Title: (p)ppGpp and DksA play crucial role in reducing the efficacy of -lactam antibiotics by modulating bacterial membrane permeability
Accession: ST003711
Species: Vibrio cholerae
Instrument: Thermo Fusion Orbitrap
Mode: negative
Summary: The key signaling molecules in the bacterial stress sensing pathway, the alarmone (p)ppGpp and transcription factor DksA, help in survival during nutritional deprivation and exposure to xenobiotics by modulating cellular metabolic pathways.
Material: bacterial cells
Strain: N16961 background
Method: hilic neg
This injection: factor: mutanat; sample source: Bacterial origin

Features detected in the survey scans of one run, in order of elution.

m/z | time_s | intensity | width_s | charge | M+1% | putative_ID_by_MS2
132.8677 | 3 | 1.9e5 | 8 | - | - |
134.8647 | 3 | 1.1e5 | 8 | - | - |
160.8419 | 12 | 2.0e5 | 50 | - | - |
162.8390 | 14 | 2.0e5 | 50 | - | - |
164.8360 | 16 | 6.2e4 | 50 | - | - |
666.0600 | 51 | 4.0e5 | 7 | 1 | 42 |
116.9284 | 51 | 1.3e5 | 11 | - | - |
421.2266 | 53 | 2.1e5 | 9 | 1 | 21 |
105.9602 | 53 | 1.0e5 | 7 | - | - |
339.0807 | 53 | 9.3e4 | 5 | - | - |
399.1169 | 53 | 8.2e4 | 7 | - | - |
265.1481 | 54 | 1.1e7 | 7 | 1 | 13 | C12H26O4S [M-H]-
325.1844 | 54 | 1.0e7 | 9 | 1 | 19 |
339.2000 | 54 | 7.0e6 | 9 | 1 | 20 |
293.1794 | 54 | 1.8e6 | 7 | 1 | 14 |
485.2826 | 54 | 1.6e6 | 9 | 1 | 31 |
473.2826 | 54 | 9.0e5 | 9 | 1 | 29 | C28H42O4P-
309.1744 | 54 | 3.9e5 | 7 | 1 | 14 |
337.2056 | 54 | 1.6e5 | 7 | 1 | 18 |
353.2004 | 54 | 1.6e5 | 9 | 1 | 14 |
353.2156 | 54 | 1.2e5 | 7 | 1 | 18 |
423.1614 | 54 | 1.2e5 | 7 | - | - |
409.1457 | 54 | 1.2e5 | 9 | 1 | 17 |
197.8079 | 54 | 1.1e5 | 11 | - | - |
195.8108 | 54 | 9.6e4 | 9 | - | - |
363.1250 | 54 | 7.0e4 | 7 | - | - |
381.2317 | 54 | 6.7e4 | 7 | - | - |
311.1689 | 56 | 7.5e6 | 7 | 1 | 18 | C17H27O3S-
297.1531 | 56 | 1.6e6 | 7 | 1 | 17 | C16H25O3S-
323.1689 | 56 | 7.6e4 | 7 | - | - |
337.1844 | 56 | 7.0e4 | 7 | 1 | 19 |
719.4870 | 58 | 7.0e6 | 9 | 1 | 41 | PG 32:1, C38H73O10P [M-H]-
745.5027 | 58 | 3.6e6 | 9 | 1 | 45 | PG 34:2, C40H75O10P [M-H]-
275.1688 | 58 | 4.0e5 | 7 | 1 | 16 | C14H27O3S-
773.5339 | 58 | 1.3e5 | 7 | 1 | 49 | PG 36:2, C42H79O10P [M-H]-
281.1430 | 58 | 9.3e4 | 7 | - | - |
759.5185 | 58 | 6.9e4 | 7 | 1 | 48 | PG 35:2, C41H77O10P [M-H]-
717.4717 | 60 | 2.7e6 | 9 | 1 | 42 | PG 32:2, C38H71O10P [M-H]-
691.4559 | 60 | 6.0e5 | 7 | 1 | 37 | PG 30:1, C36H69O10P [M-H]-
693.4731 | 60 | 1.3e5 | 7 | 1 | 45 |
817.4644 | 60 | 6.7e4 | 7 | - | - |
134.8945 | 62 | 2.6e5 | 11 | - | - |
711.4481 | 62 | 1.2e5 | 7 | 1 | 43 |
311.2958 | 62 | 8.7e4 | 7 | - | - |
136.8915 | 62 | 8.4e4 | 12 | - | - |
255.2330 | 63 | 1.1e8 | 7 | 1 | 18 |
281.2487 | 63 | 1.4e7 | 7 | 1 | 19 |
283.2643 | 63 | 1.4e7 | 7 | 1 | 20 |
353.2100 | 63 | 1.1e6 | 9 | 1 | 20 |
112.9854 | 63 | 9.7e5 | 9 | - | - |
511.4733 | 63 | 9.4e5 | 5 | 1 | 37 | C32H63O4-
509.4576 | 63 | 7.8e5 | 5 | 1 | 32 | C32H61O4-
269.2487 | 63 | 5.8e5 | 7 | 1 | 17 | C17H33O2-
301.2385 | 63 | 4.4e5 | 7 | 1 | 18 | C17H33O4-
126.9049 | 63 | 3.7e5 | 7 | - | - |
443.2475 | 63 | 3.4e5 | 7 | 1 | 28 |
251.2020 | 63 | 3.1e5 | 9 | 1 | 17 |
339.1944 | 63 | 3.0e5 | 7 | 1 | 17 |
658.5172 | 63 | 2.8e5 | 7 | 1 | 45 |
537.4890 | 63 | 2.6e5 | 5 | - | - |
279.2331 | 63 | 2.5e5 | 7 | 1 | 22 |
539.5049 | 63 | 2.0e5 | 7 | - | - |
267.2329 | 63 | 2.0e5 | 7 | 1 | 20 |
295.2643 | 63 | 1.9e5 | 7 | - | - |
543.2964 | 63 | 1.6e5 | 5 | - | - |
381.2413 | 63 | 1.3e5 | 7 | - | - |
337.2361 | 63 | 1.3e5 | 7 | - | - |
379.2256 | 63 | 1.3e5 | 7 | - | - |
291.1966 | 63 | 1.2e5 | 5 | - | - |
205.1598 | 63 | 1.1e5 | 9 | - | - |
68.9955 | 63 | 9.9e4 | 9 | - | - |
351.2207 | 63 | 8.3e4 | 5 | - | - |
323.2206 | 63 | 6.2e4 | 5 | - | - |
253.2176 | 65 | 5.3e7 | 7 | 1 | 17 |
227.2017 | 65 | 4.8e7 | 7 | 1 | 15 |
374.2450 | 65 | 1.1e7 | 7 | 1 | 22 | C21H32N3O3-
434.2661 | 65 | 1.0e7 | 7 | 1 | 25 |
420.2505 | 65 | 3.2e6 | 7 | 1 | 22 | C22H34N3O5-
630.4854 | 65 | 3.1e6 | 7 | 1 | 37 |
669.4375 | 65 | 2.8e6 | 5 | 1 | 43 |
389.2910 | 65 | 2.6e6 | 7 | 1 | 22 |
410.2217 | 65 | 2.2e6 | 7 | 1 | 21 |
602.4541 | 65 | 1.9e6 | 7 | 1 | 38 |
628.4697 | 65 | 1.6e6 | 7 | 1 | 47 |
269.2123 | 65 | 1.5e6 | 7 | 1 | 19 | C16H29O3-
667.4218 | 65 | 1.3e6 | 5 | 1 | 46 |
225.1862 | 65 | 9.9e5 | 7 | 1 | 16 | C14H25O2-
241.2175 | 65 | 8.1e5 | 7 | 1 | 17 |
361.1874 | 65 | 7.3e5 | 5 | - | - |
417.2508 | 65 | 7.3e5 | 7 | 1 | 23 |
301.1661 | 65 | 7.2e5 | 7 | - | - |
351.1944 | 65 | 5.8e5 | 7 | 1 | 20 |
365.2465 | 65 | 5.6e5 | 5 | - | - |
483.4419 | 65 | 5.6e5 | 7 | 1 | 23 |
297.2436 | 65 | 5.4e5 | 7 | 1 | 20 |
325.1788 | 65 | 5.1e5 | 7 | 1 | 20 |
271.2279 | 65 | 3.9e5 | 7 | 1 | 19 |
390.2400 | 65 | 3.5e5 | 7 | 1 | 21 |
347.1717 | 65 | 3.2e5 | 7 | - | - |
375.2752 | 65 | 3.2e5 | 5 | - | - |
